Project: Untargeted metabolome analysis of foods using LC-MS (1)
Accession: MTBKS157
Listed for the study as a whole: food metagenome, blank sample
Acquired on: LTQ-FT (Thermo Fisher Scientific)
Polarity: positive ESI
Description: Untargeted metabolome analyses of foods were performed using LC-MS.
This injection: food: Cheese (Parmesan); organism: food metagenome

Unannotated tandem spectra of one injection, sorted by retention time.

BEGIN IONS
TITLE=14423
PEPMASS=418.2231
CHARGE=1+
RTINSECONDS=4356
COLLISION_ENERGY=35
280.9860 5
355.2062 3
369.1364 9
382.1510 2
387.1003 100
END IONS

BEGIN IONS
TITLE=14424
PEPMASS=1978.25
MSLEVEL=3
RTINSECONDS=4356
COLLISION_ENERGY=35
1878.5974 8
1884.9968 12
1885.8435 14
1898.6980 4
1911.9709 11
1918.3796 5
1924.6650 9
1934.0251 11
1935.3477 13
1939.5112 34
1944.8037 26
1951.7102 8
1952.7839 13
1954.7061 7
1956.3420 100
1964.2664 10
1964.9885 6
1965.8997 5
1967.4402 11
1968.7708 30
1972.5437 19
1973.1487 6
END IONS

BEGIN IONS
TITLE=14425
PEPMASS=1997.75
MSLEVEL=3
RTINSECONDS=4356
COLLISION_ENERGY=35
1805.4060 14
1893.9644 18
1912.0061 18
1928.7869 16
1930.6604 31
1941.6279 13
1943.7375 16
1946.1731 40
1953.3210 74
1955.2478 18
1961.6765 12
1963.5276 12
1969.2954 30
1971.9270 24
1977.2925 13
1977.9236 15
1978.9321 15
1980.4299 100
1981.1189 17
1987.2805 49
1987.9128 57
1991.9033 15
END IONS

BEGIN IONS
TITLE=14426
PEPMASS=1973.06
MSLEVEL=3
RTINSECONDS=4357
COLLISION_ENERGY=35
1828.8386 2
1875.6147 4
1886.8845 4
1888.6357 4
1911.0764 4
1914.4399 3
1925.1194 8
1925.9648 10
1929.2576 3
1930.2551 2
1935.7625 15
1940.0974 3
1942.9141 14
1946.5522 4
1947.2600 10
1950.4187 3
1952.1470 7
1958.7803 44
1959.5417 18
1962.9075 3
1967.1169 4
1971.4558 100
END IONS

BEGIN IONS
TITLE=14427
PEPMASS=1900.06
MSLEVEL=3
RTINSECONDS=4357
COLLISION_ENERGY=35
1305.4473 8
1798.3759 9
1805.0548 55
1826.5402 6
1828.7922 10
1832.7317 7
1838.7202 26
1849.5575 30
1860.2461 19
1861.4231 24
1864.5494 26
1869.7198 26
1874.3541 7
1875.8644 27
1876.9163 12
1878.4276 6
1882.8586 6
1884.9622 7
1895.4669 100
1896.0925 24
1897.0319 7
1898.1604 13
END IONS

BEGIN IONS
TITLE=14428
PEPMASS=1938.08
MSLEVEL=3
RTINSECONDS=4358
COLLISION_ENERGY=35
1580.6716 4
1733.4067 4
1770.4060 22
1774.8918 8
1806.6829 25
1817.4614 4
1853.1531 14
1858.0457 4
1864.9734 6
1873.6189 10
1885.7468 6
1891.7722 11
1896.5830 16
1902.8406 11
1908.7192 4
1909.9629 23
1910.9075 48
1923.2886 18
1926.9578 100
1928.4167 5
1931.3813 13
1932.3694 8
END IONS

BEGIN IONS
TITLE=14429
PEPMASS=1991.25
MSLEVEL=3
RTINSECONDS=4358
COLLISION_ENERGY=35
1868.6379 12
1881.5254 15
1892.3428 8
1896.9175 12
1914.6785 88
1925.8557 10
1929.4421 10
1936.7732 19
1938.0281 34
1947.6311 100
1949.0178 35
1951.1755 10
1954.0581 16
1955.5728 24
1958.3528 13
1967.4539 42
1969.7161 7
1973.7161 8
1985.3079 7
1987.1438 16
1987.9187 13
1989.3657 11
END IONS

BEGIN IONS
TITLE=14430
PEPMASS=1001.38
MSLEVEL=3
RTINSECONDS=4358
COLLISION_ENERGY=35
271.4625 22
413.3946 42
480.0544 14
496.1075 9
541.4545 25
741.7506 14
816.6893 7
893.3644 41
913.0475 33
914.6331 71
959.7361 28
962.7333 10
965.4514 24
976.7137 100
END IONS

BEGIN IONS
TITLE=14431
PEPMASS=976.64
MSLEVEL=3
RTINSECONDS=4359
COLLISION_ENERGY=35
590.4658 19
644.9306 39
671.6516 12
681.1153 4
818.4129 20
843.8474 7
908.3796 41
914.0013 52
917.2696 72
919.9631 100
927.2664 63
948.9702 31
958.6079 69
960.5884 68
END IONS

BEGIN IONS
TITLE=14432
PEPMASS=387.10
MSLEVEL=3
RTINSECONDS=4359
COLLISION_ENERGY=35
118.7156 15
127.0513 32
145.0392 26
196.8551 26
233.0604 18
262.9361 79
264.8391 51
265.5490 9
281.2155 100
369.3473 34
END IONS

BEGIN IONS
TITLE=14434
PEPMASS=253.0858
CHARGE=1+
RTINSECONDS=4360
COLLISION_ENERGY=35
105.0684 2
121.1092 2
128.9163 6
150.9889 100
152.1031 14
154.9622 2
182.1107 2
185.1854 8
195.1921 5
197.1298 8
206.1211 2
206.9357 4
217.1992 7
225.1527 12
235.2028 16
238.0504 20
239.2042 8
END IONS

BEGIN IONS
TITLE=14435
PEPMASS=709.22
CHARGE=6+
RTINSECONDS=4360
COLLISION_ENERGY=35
692.4612 42
761.7954 63
776.1027 65
781.0728 60
781.7076 51
795.7039 96
798.2170 67
801.3021 43
801.9249 100
976.4664 96
1001.3387 90
1914.4591 41
1921.3251 56
1935.2825 76
1951.6580 73
1953.5974 51
1959.9081 41
1970.9430 81
1976.8303 61
1977.5208 75
1981.1467 69
1993.8733 79
END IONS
